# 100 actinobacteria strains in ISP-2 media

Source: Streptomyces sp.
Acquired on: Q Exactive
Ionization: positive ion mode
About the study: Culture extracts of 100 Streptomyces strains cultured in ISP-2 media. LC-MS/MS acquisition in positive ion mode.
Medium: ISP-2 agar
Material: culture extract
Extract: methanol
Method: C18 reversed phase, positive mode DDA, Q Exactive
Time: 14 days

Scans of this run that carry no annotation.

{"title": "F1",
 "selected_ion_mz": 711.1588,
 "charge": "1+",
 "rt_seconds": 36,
 "ms2": [[287.0739, 9.2], [461.1267, 100.0], [462.1301, 12.1], [479.1379, 8.1], [505.1167, 72.9], [506.1195, 8.4], [523.1272, 9.6], [625.1602, 8.1], [667.1696, 14.5], [711.1595, 53.6]]}

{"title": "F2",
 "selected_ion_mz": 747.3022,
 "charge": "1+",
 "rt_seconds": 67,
 "ms2": [[110.0600, 10.8], [132.1019, 11.8], [198.1124, 7.7], [208.0605, 69.5], [238.0712, 20.4], [244.1178, 11.1], [261.1451, 12.7], [307.1647, 8.2], [339.1552, 100.0], [340.1590, 9.7], [351.1550, 21.2], [369.1660, 25.3], [387.1765, 32.3], [405.1869, 7.6]]}

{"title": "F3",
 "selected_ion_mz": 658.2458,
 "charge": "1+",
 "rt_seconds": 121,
 "ms2": [[110.0602, 7.5], [176.0707, 8.3], [188.0707, 33.3], [205.0973, 24.4], [208.0605, 100.0], [220.0607, 7.6], [225.1023, 10.9], [238.0711, 29.6], [256.0816, 9.7], [317.1128, 7.9], [412.1506, 59.6], [413.1544, 8.1], [424.1507, 13.4], [460.1714, 16.9]]}

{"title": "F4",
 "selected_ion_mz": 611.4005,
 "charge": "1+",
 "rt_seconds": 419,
 "ms2": [[123.0806, 4.0], [129.1022, 100.0], [140.1069, 23.9], [155.0814, 19.5], [195.1744, 8.5], [271.1293, 4.6], [289.1394, 14.1], [305.2586, 18.6], [323.2692, 71.7], [324.2725, 7.7], [341.2797, 6.2]]}

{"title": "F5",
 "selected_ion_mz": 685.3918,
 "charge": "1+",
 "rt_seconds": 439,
 "ms2": [[127.0866, 9.6], [129.1022, 56.3], [140.1070, 7.5], [155.0815, 24.3], [270.1236, 6.8], [277.2275, 10.0], [295.2381, 45.8], [313.2486, 8.5], [314.1133, 4.8], [316.1293, 100.0], [317.1328, 9.2], [360.1191, 45.1], [373.1508, 7.7], [391.1609, 5.9]]}

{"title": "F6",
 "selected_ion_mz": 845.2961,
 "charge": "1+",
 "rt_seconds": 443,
 "ms2": [[291.0066, 33.8], [328.9857, 40.9], [330.0292, 37.0], [352.0383, 57.7], [368.0459, 43.4], [369.0168, 32.3], [382.0480, 36.1], [396.0640, 100.0], [398.0433, 85.6], [398.0798, 85.1], [412.0587, 34.7], [473.0518, 42.5], [583.2336, 55.7], [595.2225, 30.2]]}

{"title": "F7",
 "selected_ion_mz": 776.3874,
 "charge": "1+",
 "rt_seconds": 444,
 "ms2": [[100.0757, 57.7], [129.1022, 100.0], [155.0816, 34.5], [204.0689, 40.1], [219.0764, 27.9], [220.0605, 17.3], [285.1234, 24.9], [291.2431, 16.5], [305.0590, 13.3], [309.2537, 64.4], [323.0698, 16.9], [327.2637, 9.3], [362.1345, 13.4], [422.1378, 30.2]]}

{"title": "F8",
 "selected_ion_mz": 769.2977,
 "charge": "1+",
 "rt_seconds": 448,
 "ms2": [[413.0667, 79.6], [414.0696, 8.7], [415.0822, 6.2], [441.0616, 16.1], [459.0721, 100.0], [460.0750, 12.6], [769.2977, 25.8]]}

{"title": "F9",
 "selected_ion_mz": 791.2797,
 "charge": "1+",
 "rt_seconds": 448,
 "ms2": [[145.0971, 3.6], [188.0739, 9.6], [317.2198, 5.8], [333.2148, 7.2], [339.2639, 2.4], [351.2259, 1.9], [378.0277, 2.6], [394.0460, 3.5], [419.0533, 4.0], [453.0601, 1.9], [459.0723, 2.0], [481.0543, 32.8], [482.0571, 3.5], [791.2797, 100.0]]}

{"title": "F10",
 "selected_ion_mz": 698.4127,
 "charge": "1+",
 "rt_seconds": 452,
 "ms2": [[129.1022, 63.3], [140.1069, 100.0], [141.1101, 4.8], [155.0814, 24.1], [277.2273, 11.0], [295.2379, 42.7], [296.2414, 4.2], [309.2535, 6.4], [313.2485, 5.6], [316.1291, 13.1], [360.1189, 6.1], [386.1710, 8.1], [404.1815, 14.4]]}

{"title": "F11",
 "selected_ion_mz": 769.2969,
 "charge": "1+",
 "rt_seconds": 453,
 "ms2": [[123.0804, 5.2], [413.0669, 82.4], [414.0692, 9.1], [415.0831, 5.2], [427.0827, 18.7], [441.0620, 12.1], [444.1201, 4.4], [459.0723, 100.0], [460.0755, 11.2], [473.0878, 11.9], [769.2985, 32.4]]}

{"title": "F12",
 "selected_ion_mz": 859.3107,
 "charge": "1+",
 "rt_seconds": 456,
 "ms2": [[328.9855, 43.7], [330.0296, 48.7], [352.0379, 64.5], [368.0456, 50.2], [371.0327, 33.6], [382.0482, 36.6], [396.0640, 100.0], [398.0436, 84.8], [398.0800, 91.7], [412.0588, 38.8], [427.0464, 29.5], [473.0521, 33.8], [597.2495, 53.3], [706.3018, 30.0]]}

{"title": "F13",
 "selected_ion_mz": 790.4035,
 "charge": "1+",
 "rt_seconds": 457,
 "ms2": [[100.0757, 50.9], [129.1022, 100.0], [155.0815, 36.8], [204.0689, 42.4], [219.0764, 34.3], [220.0605, 21.4], [285.1232, 32.5], [305.0591, 17.6], [305.2586, 19.0], [323.0695, 23.9], [323.2693, 75.4], [329.1134, 12.2], [362.1345, 15.1], [422.1378, 31.5]]}

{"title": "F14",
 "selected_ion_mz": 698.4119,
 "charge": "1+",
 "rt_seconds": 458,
 "ms2": [[126.0913, 100.0], [129.1022, 68.6], [140.1069, 8.7], [155.0815, 22.0], [291.2429, 11.5], [309.2536, 41.6], [316.1293, 6.6], [323.2692, 6.3], [327.2641, 5.2], [360.1189, 4.3], [372.1553, 8.7], [390.1658, 16.2]]}

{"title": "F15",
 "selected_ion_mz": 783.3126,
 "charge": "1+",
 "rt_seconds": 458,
 "ms2": [[427.0825, 84.5], [428.0854, 10.7], [429.0980, 5.8], [455.0772, 15.6], [473.0880, 100.0], [474.0908, 14.4], [783.3135, 26.9]]}

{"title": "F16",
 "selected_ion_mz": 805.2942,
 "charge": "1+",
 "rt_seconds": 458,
 "ms2": [[312.9886, 1.5], [317.2201, 5.8], [333.2150, 7.2], [335.2303, 2.9], [378.0279, 2.2], [394.0459, 3.6], [433.0694, 4.5], [434.0764, 1.5], [451.0807, 1.9], [467.0758, 2.5], [495.0699, 35.8], [496.0736, 3.6], [805.2957, 100.0]]}

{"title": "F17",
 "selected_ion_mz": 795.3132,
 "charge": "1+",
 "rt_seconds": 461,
 "ms2": [[171.0763, 5.7], [413.0668, 42.0], [414.0695, 4.5], [441.0617, 4.6], [459.0723, 100.0], [460.0752, 12.9]]}

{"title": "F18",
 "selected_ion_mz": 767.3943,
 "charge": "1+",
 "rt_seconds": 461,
 "ms2": [[133.0859, 5.6], [242.0423, 4.5], [361.2461, 29.9], [382.1008, 14.4], [428.1432, 11.0], [429.1454, 4.2], [442.1583, 10.6], [443.1620, 4.0], [720.3578, 100.0], [721.3610, 24.7], [767.4026, 21.6]]}

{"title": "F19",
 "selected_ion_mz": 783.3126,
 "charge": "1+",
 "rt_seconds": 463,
 "ms2": [[413.0668, 78.7], [414.0697, 8.6], [415.0822, 5.4], [441.0617, 16.2], [459.0723, 100.0], [460.0751, 11.6], [783.3135, 25.7]]}

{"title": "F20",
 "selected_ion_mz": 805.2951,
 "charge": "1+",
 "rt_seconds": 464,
 "ms2": [[312.9883, 1.6], [331.2357, 5.8], [347.2306, 7.0], [349.2467, 2.7], [378.0271, 2.8], [394.0469, 3.0], [419.0538, 4.2], [436.0577, 1.6], [437.0656, 1.7], [453.0594, 3.1], [481.0546, 30.4], [482.0564, 3.3], [495.0698, 2.7], [805.2958, 100.0]]}

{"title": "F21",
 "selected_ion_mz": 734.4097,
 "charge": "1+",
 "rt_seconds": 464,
 "ms2": [[179.1154, 18.6], [242.0423, 5.4], [331.2355, 18.6], [413.1433, 5.9], [426.1635, 88.9], [427.1667, 11.0], [593.5501, 4.0], [734.4102, 100.0]]}

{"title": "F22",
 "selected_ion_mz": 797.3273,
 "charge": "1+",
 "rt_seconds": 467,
 "ms2": [[413.0668, 70.4], [414.0701, 10.0], [427.0825, 18.9], [428.0858, 4.0], [441.0618, 11.8], [441.0978, 7.6], [459.0722, 100.0], [460.0750, 16.4], [473.0879, 22.9], [487.1045, 7.7], [797.3288, 33.5]]}

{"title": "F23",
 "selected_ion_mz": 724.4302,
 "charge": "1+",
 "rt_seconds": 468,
 "ms2": [[129.1022, 58.3], [140.1070, 100.0], [141.1103, 5.7], [155.0816, 20.5], [193.1584, 4.2], [303.2433, 6.0], [321.2536, 52.2], [322.2569, 5.8], [339.2649, 7.5], [386.1710, 7.3], [404.1816, 13.4]]}

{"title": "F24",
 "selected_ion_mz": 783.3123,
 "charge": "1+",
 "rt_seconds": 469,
 "ms2": [[398.0799, 4.1], [413.0670, 96.7], [414.0702, 11.1], [415.0825, 6.7], [427.0826, 13.2], [441.0618, 18.2], [442.0674, 4.1], [459.0724, 100.0], [460.0753, 14.0], [473.0881, 14.5], [783.3140, 39.5]]}

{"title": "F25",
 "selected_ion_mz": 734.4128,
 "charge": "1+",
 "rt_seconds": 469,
 "ms2": [[165.0999, 15.0], [242.0421, 4.9], [345.2514, 18.0], [412.1475, 74.5], [412.1685, 5.7], [413.1509, 8.5], [426.1632, 6.1], [579.4969, 9.1], [592.5387, 4.0], [593.5502, 22.9], [734.4100, 100.0]]}

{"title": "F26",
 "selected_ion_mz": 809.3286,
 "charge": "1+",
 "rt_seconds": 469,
 "ms2": [[171.0764, 4.3], [427.0827, 44.7], [428.0858, 6.5], [429.0977, 4.5], [455.0774, 5.2], [473.0882, 100.0], [474.0911, 11.8]]}

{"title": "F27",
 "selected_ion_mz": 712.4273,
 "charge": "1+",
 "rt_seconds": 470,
 "ms2": [[126.0914, 100.0], [129.1022, 65.4], [140.1070, 13.7], [155.0815, 23.1], [305.2588, 10.4], [309.2536, 6.6], [323.2693, 39.7], [324.2725, 4.8], [341.2800, 4.5], [372.1555, 8.2], [390.1660, 15.1]]}

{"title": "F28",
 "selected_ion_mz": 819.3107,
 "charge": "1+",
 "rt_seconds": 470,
 "ms2": [[331.2355, 6.1], [347.2306, 7.8], [349.2464, 1.8], [365.2412, 2.1], [378.0273, 1.9], [394.0461, 3.1], [433.0692, 4.0], [434.0746, 1.5], [450.0721, 1.4], [451.0796, 2.0], [467.0750, 2.2], [495.0700, 35.8], [496.0732, 4.7], [819.3115, 100.0]]}

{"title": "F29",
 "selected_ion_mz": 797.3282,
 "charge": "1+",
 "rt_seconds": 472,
 "ms2": [[413.0666, 78.8], [414.0694, 9.2], [415.0821, 5.5], [427.0821, 10.7], [441.0615, 15.5], [459.0719, 100.0], [460.0747, 13.7], [473.0875, 11.9], [797.3287, 28.6]]}

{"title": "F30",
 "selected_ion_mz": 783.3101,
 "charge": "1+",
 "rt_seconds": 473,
 "ms2": [[145.0970, 4.5], [413.0669, 78.4], [414.0700, 9.8], [415.0818, 6.6], [427.0817, 13.6], [441.0614, 14.7], [443.1616, 10.0], [444.1632, 6.6], [459.0723, 100.0], [460.0747, 14.4], [473.0883, 11.0], [735.3754, 5.0], [783.3133, 30.4]]}

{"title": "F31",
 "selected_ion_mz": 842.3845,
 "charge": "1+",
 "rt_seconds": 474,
 "ms2": [[413.0668, 42.9], [414.0702, 4.4], [441.0616, 20.6], [459.0724, 88.5], [460.0754, 9.0], [797.3293, 100.0], [798.3322, 21.7]]}

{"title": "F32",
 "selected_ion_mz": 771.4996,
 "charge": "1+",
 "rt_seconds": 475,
 "ms2": [[129.1022, 45.8], [140.1070, 100.0], [155.0815, 17.5], [305.2587, 8.5], [323.2694, 52.6], [324.2727, 4.7], [341.2800, 9.7], [386.1711, 19.5], [404.1817, 25.5]]}

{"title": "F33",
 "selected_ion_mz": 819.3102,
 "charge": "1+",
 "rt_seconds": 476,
 "ms2": [[345.2512, 5.5], [361.2461, 7.7], [363.2619, 1.6], [378.0279, 2.6], [379.2569, 1.4], [394.0461, 2.9], [419.0535, 4.3], [420.0607, 1.5], [437.0636, 1.8], [453.0593, 2.3], [464.0520, 1.5], [481.0543, 31.3], [482.0573, 4.1], [819.3113, 100.0]]}

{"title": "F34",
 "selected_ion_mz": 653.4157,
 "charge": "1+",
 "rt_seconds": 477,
 "ms2": [[126.0550, 19.0], [138.0550, 100.0], [144.0655, 17.4], [168.0656, 44.2], [186.0761, 47.2], [204.0867, 51.4], [226.0863, 20.9], [250.0862, 6.8], [450.3365, 5.3]]}

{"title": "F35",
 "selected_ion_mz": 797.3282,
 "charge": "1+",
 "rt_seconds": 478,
 "ms2": [[413.0668, 74.0], [414.0697, 8.1], [415.0823, 5.7], [427.0824, 14.4], [441.0617, 15.0], [459.0722, 100.0], [460.0752, 13.3], [473.0880, 17.6], [797.3289, 30.6]]}

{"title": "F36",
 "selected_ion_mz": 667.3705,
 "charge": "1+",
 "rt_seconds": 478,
 "ms2": [[145.0971, 10.9], [220.0605, 17.2], [283.1077, 100.0], [284.1114, 10.3], [311.1026, 37.9], [329.1128, 6.6], [339.2646, 7.7]]}

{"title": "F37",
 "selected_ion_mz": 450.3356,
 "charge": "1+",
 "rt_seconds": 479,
 "ms2": [[123.0805, 5.2], [214.0864, 9.5], [226.0863, 100.0], [227.0895, 7.4], [450.3358, 28.5]]}

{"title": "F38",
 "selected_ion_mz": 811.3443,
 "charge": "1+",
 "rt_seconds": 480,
 "ms2": [[427.0825, 81.5], [428.0853, 8.1], [429.0981, 5.3], [455.0772, 15.5], [473.0880, 100.0], [474.0908, 12.1], [811.3447, 29.3]]}

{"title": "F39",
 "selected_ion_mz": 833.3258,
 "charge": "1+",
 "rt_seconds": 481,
 "ms2": [[345.2512, 5.7], [361.2462, 7.6], [363.2617, 2.4], [378.0276, 2.1], [379.2567, 1.6], [394.0459, 3.2], [433.0694, 4.3], [434.0760, 1.5], [451.0795, 1.7], [467.0750, 2.2], [478.0663, 1.5], [495.0700, 34.3], [496.0729, 4.6], [833.3273, 100.0]]}

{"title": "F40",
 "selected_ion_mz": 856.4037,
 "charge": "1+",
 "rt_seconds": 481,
 "ms2": [[427.0825, 50.0], [428.0850, 6.1], [455.0773, 20.7], [473.0880, 87.7], [474.0909, 11.3], [811.3445, 100.0], [812.3474, 26.7]]}

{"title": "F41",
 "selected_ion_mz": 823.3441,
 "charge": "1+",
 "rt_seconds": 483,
 "ms2": [[413.0668, 80.3], [414.0701, 9.1], [415.0822, 5.2], [441.0619, 15.7], [459.0724, 100.0], [460.0752, 11.3], [823.3450, 25.8]]}

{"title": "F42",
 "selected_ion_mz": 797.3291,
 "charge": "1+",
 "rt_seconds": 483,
 "ms2": [[413.0669, 70.9], [414.0697, 8.4], [415.0825, 6.4], [427.0827, 12.6], [441.0620, 14.6], [459.0724, 100.0], [460.0757, 12.5], [473.0881, 15.6], [797.3292, 30.5]]}

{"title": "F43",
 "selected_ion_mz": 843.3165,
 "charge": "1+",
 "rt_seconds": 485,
 "ms2": [[459.0544, 98.9], [460.0566, 10.5], [461.0703, 8.0], [487.0499, 18.8], [505.0602, 100.0], [506.0634, 11.7], [565.5190, 4.3], [843.3173, 26.5]]}

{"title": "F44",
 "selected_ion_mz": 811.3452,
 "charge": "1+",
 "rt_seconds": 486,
 "ms2": [[353.0454, 4.3], [413.0669, 76.1], [414.0697, 6.9], [415.0823, 4.7], [427.0826, 64.3], [428.0855, 7.2], [429.0983, 4.4], [441.0617, 15.5], [455.0772, 11.4], [459.0723, 100.0], [460.0750, 10.4], [473.0881, 77.8], [474.0910, 9.6], [811.3450, 49.6]]}

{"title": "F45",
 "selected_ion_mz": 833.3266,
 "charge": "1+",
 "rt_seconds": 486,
 "ms2": [[283.0189, 5.2], [345.2508, 2.9], [359.2664, 2.2], [361.2466, 3.3], [375.2616, 4.7], [378.0271, 2.6], [394.0453, 2.6], [419.0536, 2.4], [433.0702, 2.6], [481.0546, 16.3], [482.0585, 1.5], [495.0695, 14.4], [496.0732, 2.2], [833.3268, 100.0]]}

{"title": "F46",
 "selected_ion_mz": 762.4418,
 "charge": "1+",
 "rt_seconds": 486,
 "ms2": [[179.1155, 14.9], [242.0425, 4.3], [359.2669, 14.8], [426.1635, 75.9], [427.1670, 8.1], [762.4411, 100.0]]}

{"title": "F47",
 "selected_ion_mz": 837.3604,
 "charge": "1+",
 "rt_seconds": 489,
 "ms2": [[427.0826, 86.2], [428.0857, 8.2], [429.0981, 5.8], [455.0774, 15.7], [473.0882, 100.0], [474.0911, 11.9], [837.3607, 29.5]]}

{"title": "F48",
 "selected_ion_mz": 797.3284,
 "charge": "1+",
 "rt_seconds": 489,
 "ms2": [[413.0669, 79.8], [414.0699, 10.1], [415.0833, 4.8], [427.0825, 19.0], [441.0618, 14.4], [459.0723, 100.0], [460.0753, 13.8], [473.0881, 24.9], [797.3294, 33.6]]}

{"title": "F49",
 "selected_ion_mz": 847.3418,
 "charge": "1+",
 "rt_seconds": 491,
 "ms2": [[283.0190, 3.6], [312.9872, 1.5], [359.2670, 5.5], [375.2618, 8.2], [377.2770, 2.3], [378.0270, 2.2], [393.2729, 1.7], [394.0461, 3.4], [433.0696, 5.0], [451.0795, 2.0], [467.0751, 2.3], [495.0701, 33.9], [496.0722, 3.2], [847.3426, 100.0]]}

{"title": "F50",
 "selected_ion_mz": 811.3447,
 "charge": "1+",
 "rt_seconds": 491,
 "ms2": [[413.0671, 9.4], [427.0825, 79.8], [428.0856, 8.1], [429.0980, 6.5], [455.0771, 15.6], [459.0722, 11.7], [473.0880, 100.0], [474.0910, 12.0], [551.5031, 7.1], [811.3446, 33.7]]}

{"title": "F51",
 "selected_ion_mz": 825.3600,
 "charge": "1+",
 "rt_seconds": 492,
 "ms2": [[427.0826, 81.2], [428.0855, 8.6], [429.0981, 5.3], [455.0773, 15.8], [473.0881, 100.0], [474.0909, 12.3], [825.3605, 29.2]]}

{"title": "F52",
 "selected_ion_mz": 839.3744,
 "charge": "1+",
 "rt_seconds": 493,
 "ms2": [[353.0454, 5.3], [413.0669, 9.2], [414.0694, 9.5], [427.0826, 6.1], [455.1137, 89.9], [456.1162, 8.5], [459.0724, 10.6], [460.0761, 12.0], [473.0891, 9.8], [483.1088, 15.1], [501.1194, 100.0], [502.1232, 13.9], [579.5340, 11.0], [839.3752, 41.2]]}

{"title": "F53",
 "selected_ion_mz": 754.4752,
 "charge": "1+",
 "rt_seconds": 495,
 "ms2": [[129.1022, 58.5], [140.1070, 100.0], [141.1102, 4.7], [155.0815, 19.5], [333.2902, 9.7], [351.3006, 37.3], [352.3044, 4.3], [369.3108, 4.1], [386.1714, 9.5], [404.1818, 15.9]]}

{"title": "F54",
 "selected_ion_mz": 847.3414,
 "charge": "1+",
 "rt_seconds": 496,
 "ms2": [[283.0192, 3.5], [373.2830, 4.1], [378.0271, 3.0], [389.2775, 7.6], [391.2932, 1.3], [394.0459, 2.7], [407.2886, 1.6], [419.0531, 2.8], [437.0613, 1.8], [453.0593, 2.3], [464.0518, 1.5], [481.0545, 28.4], [482.0573, 3.3], [847.3425, 100.0]]}

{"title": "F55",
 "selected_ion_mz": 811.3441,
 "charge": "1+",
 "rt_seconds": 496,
 "ms2": [[100.0757, 4.8], [145.0970, 4.0], [413.0665, 4.6], [427.0825, 78.3], [428.0860, 8.3], [429.0988, 6.6], [455.0769, 13.4], [459.0711, 5.0], [473.0881, 100.0], [474.0907, 11.9], [551.5034, 16.6], [811.3442, 30.5]]}

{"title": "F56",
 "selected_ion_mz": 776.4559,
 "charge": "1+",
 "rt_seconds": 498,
 "ms2": [[123.0416, 3.6], [123.0804, 3.7], [137.0572, 3.0], [179.1155, 14.7], [242.0428, 4.9], [373.2827, 16.8], [426.1635, 68.0], [427.1666, 7.7], [776.4569, 100.0]]}

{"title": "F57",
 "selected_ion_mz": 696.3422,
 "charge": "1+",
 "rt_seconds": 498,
 "ms2": [[525.1801, 31.3], [526.1834, 4.4], [581.2429, 100.0], [582.2462, 17.8], [637.3054, 28.7], [638.3088, 5.6]]}

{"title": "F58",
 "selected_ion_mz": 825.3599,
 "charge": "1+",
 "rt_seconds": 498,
 "ms2": [[413.0669, 79.2], [414.0687, 5.3], [427.0830, 14.2], [441.0620, 15.3], [459.0724, 100.0], [460.0753, 11.7], [473.0883, 17.3], [565.5190, 11.4], [825.3604, 30.3]]}

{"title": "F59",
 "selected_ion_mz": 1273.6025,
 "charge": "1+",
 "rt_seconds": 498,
 "ms2": [[525.1795, 23.3], [581.2429, 100.0], [582.2458, 6.5], [637.3013, 26.9], [638.3076, 4.0]]}

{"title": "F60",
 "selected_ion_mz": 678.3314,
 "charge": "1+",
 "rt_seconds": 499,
 "ms2": [[393.0862, 4.1], [525.1801, 38.3], [526.1835, 5.5], [581.2430, 100.0], [582.2463, 18.5], [637.3054, 19.5], [638.3086, 4.7]]}

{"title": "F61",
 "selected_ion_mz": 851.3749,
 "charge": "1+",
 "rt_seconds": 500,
 "ms2": [[413.0668, 75.2], [414.0699, 7.2], [415.0823, 6.4], [427.0828, 13.2], [441.0617, 15.1], [459.0724, 100.0], [460.0754, 10.0], [473.0882, 16.3], [851.3768, 33.4]]}

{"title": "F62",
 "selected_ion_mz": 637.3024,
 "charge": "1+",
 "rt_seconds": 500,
 "ms2": [[123.0805, 5.0], [265.0081, 9.5], [283.0190, 31.1], [337.0242, 6.5], [355.3203, 15.8], [393.0860, 13.1], [457.2688, 32.1], [458.2720, 6.5], [469.1177, 8.6], [475.2791, 6.8], [525.1802, 60.3], [526.1838, 10.0], [581.2428, 100.0], [582.2464, 18.6]]}

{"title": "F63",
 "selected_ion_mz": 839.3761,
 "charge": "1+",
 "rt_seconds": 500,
 "ms2": [[427.0825, 80.1], [428.0854, 9.2], [429.0979, 5.2], [455.0772, 15.4], [473.0880, 100.0], [474.0908, 13.3], [839.3759, 28.9]]}

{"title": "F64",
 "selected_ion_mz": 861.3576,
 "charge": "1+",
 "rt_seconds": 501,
 "ms2": [[123.0416, 1.4], [283.0189, 1.4], [373.2828, 4.9], [378.0269, 2.1], [389.2776, 7.7], [391.2937, 2.2], [394.0459, 2.9], [407.2882, 1.5], [433.0691, 3.1], [451.0811, 1.7], [467.0751, 2.3], [495.0701, 33.5], [496.0733, 4.3], [861.3582, 100.0]]}

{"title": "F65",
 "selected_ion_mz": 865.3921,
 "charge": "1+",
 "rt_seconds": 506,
 "ms2": [[427.0825, 80.7], [428.0860, 9.0], [455.0771, 17.0], [473.0882, 100.0], [474.0911, 11.3], [865.3916, 24.7]]}

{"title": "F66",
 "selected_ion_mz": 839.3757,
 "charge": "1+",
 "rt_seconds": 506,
 "ms2": [[413.0670, 74.9], [414.0701, 8.1], [415.0824, 4.5], [427.0828, 11.4], [441.0617, 16.0], [444.1199, 8.1], [459.0724, 100.0], [460.0753, 11.5], [473.0885, 15.3], [839.3758, 30.6]]}

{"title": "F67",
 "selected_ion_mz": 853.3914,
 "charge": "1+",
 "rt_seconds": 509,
 "ms2": [[427.0825, 85.3], [428.0856, 10.2], [429.0978, 6.0], [455.0771, 17.0], [473.0880, 100.0], [474.0911, 11.8], [853.3916, 30.9]]}

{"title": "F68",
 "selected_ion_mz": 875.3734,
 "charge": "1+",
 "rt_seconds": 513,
 "ms2": [[312.9888, 1.3], [339.0052, 1.5], [378.0286, 1.9], [394.0471, 2.6], [399.2996, 1.4], [401.3145, 4.3], [417.3096, 7.1], [419.0541, 4.0], [435.3183, 1.7], [481.0544, 31.0], [482.0566, 3.5], [875.3738, 100.0]]}

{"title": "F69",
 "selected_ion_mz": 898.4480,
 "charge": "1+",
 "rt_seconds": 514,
 "ms2": [[413.0674, 40.1], [414.0687, 6.2], [441.0620, 22.3], [459.0723, 91.6], [460.0741, 9.4], [853.3918, 100.0], [854.3951, 25.6]]}

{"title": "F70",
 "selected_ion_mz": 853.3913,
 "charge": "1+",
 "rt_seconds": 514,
 "ms2": [[413.0669, 73.5], [414.0698, 8.3], [415.0825, 5.0], [441.0619, 16.1], [459.0724, 100.0], [460.0754, 12.0], [853.3917, 27.9]]}

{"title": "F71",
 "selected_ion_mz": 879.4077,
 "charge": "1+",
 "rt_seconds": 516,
 "ms2": [[413.0667, 74.1], [414.0686, 7.1], [415.0819, 4.7], [427.0818, 7.5], [441.0621, 15.1], [459.0722, 100.0], [460.0759, 10.7], [473.0870, 10.2], [879.4078, 27.7]]}

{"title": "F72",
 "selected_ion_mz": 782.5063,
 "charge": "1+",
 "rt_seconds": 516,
 "ms2": [[129.1022, 56.2], [140.1070, 100.0], [141.1102, 4.5], [155.0815, 18.4], [361.3216, 8.9], [379.3318, 38.5], [380.3350, 4.9], [386.1717, 9.3], [397.3424, 4.2], [404.1818, 14.8]]}

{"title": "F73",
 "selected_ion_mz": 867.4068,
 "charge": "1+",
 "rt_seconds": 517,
 "ms2": [[427.0825, 76.0], [428.0854, 7.9], [429.0982, 5.1], [455.0772, 15.5], [473.0881, 100.0], [474.0907, 10.0], [867.4070, 31.3]]}

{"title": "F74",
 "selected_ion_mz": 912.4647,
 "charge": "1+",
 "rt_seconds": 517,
 "ms2": [[427.0825, 45.2], [455.0776, 19.5], [473.0880, 93.6], [474.0907, 10.7], [867.4072, 100.0], [868.4110, 31.1]]}

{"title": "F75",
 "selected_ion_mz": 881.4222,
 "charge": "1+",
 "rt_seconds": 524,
 "ms2": [[427.0826, 68.4], [428.0856, 7.8], [429.0988, 4.1], [455.0773, 10.3], [473.0881, 100.0], [474.0901, 10.7], [736.3419, 4.7], [881.4222, 33.1]]}

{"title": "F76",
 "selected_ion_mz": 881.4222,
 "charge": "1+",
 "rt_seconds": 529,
 "ms2": [[413.0668, 67.7], [414.0695, 5.9], [415.0823, 4.4], [441.0618, 15.0], [459.0722, 100.0], [460.0750, 10.8], [881.4229, 30.1]]}

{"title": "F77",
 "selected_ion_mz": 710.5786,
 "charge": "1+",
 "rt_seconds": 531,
 "ms2": [[132.1018, 8.8], [199.1804, 28.8], [200.1645, 8.7], [227.1754, 23.9], [245.1860, 100.0], [246.1895, 4.0], [421.3789, 22.4], [427.2913, 4.7], [449.3739, 72.5], [450.3762, 14.7], [466.4001, 7.8], [467.3827, 10.3], [580.4684, 5.4]]}

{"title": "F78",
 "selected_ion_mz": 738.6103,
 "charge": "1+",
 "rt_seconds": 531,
 "ms2": [[132.1020, 6.1], [199.1805, 21.9], [200.1644, 6.0], [227.1755, 22.9], [245.1861, 100.0], [246.1894, 5.5], [421.3787, 20.0], [449.3739, 68.8], [450.3774, 10.3], [466.4008, 7.1], [467.3834, 11.4], [580.4680, 6.9]]}

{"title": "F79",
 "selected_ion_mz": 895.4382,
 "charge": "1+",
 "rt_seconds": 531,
 "ms2": [[427.0826, 74.1], [428.0851, 7.2], [429.0972, 4.2], [455.0774, 16.1], [473.0882, 100.0], [474.0909, 13.0], [895.4384, 30.8]]}

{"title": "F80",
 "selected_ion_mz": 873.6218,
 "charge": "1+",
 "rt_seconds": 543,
 "ms2": [[441.2975, 86.8], [442.3005, 10.2], [455.3132, 100.0], [456.3166, 13.5]]}

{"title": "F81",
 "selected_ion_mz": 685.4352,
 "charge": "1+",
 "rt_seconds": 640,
 "ms2": [[123.0417, 11.2], [137.0574, 5.3], [164.0084, 6.2], [165.0522, 2.8], [181.0833, 6.1], [193.0832, 3.6], [209.0787, 4.3], [237.1098, 4.0], [251.1243, 3.7], [255.1205, 4.6], [314.9607, 3.2], [450.7689, 2.9], [632.1190, 3.1], [685.4356, 100.0]]}

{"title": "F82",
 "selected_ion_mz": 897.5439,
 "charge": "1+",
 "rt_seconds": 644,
 "ms2": [[286.9903, 100.0], [287.9939, 4.8], [305.0006, 4.4], [897.5436, 31.8]]}

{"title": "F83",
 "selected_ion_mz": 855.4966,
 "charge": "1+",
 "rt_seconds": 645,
 "ms2": [[226.9515, 10.7], [286.9903, 100.0], [287.9936, 4.0], [305.0009, 4.0], [855.4963, 31.5]]}

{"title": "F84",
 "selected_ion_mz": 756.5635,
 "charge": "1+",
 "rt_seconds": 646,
 "ms2": [[120.9661, 48.7], [164.0083, 100.0], [226.9515, 15.7], [345.2762, 8.0], [441.2375, 7.0], [593.5510, 46.5], [594.5543, 10.3], [614.5201, 8.6], [615.4941, 16.9], [615.5329, 53.3], [616.5400, 12.8], [699.4543, 9.6], [713.4656, 29.3], [714.4716, 8.6]]}
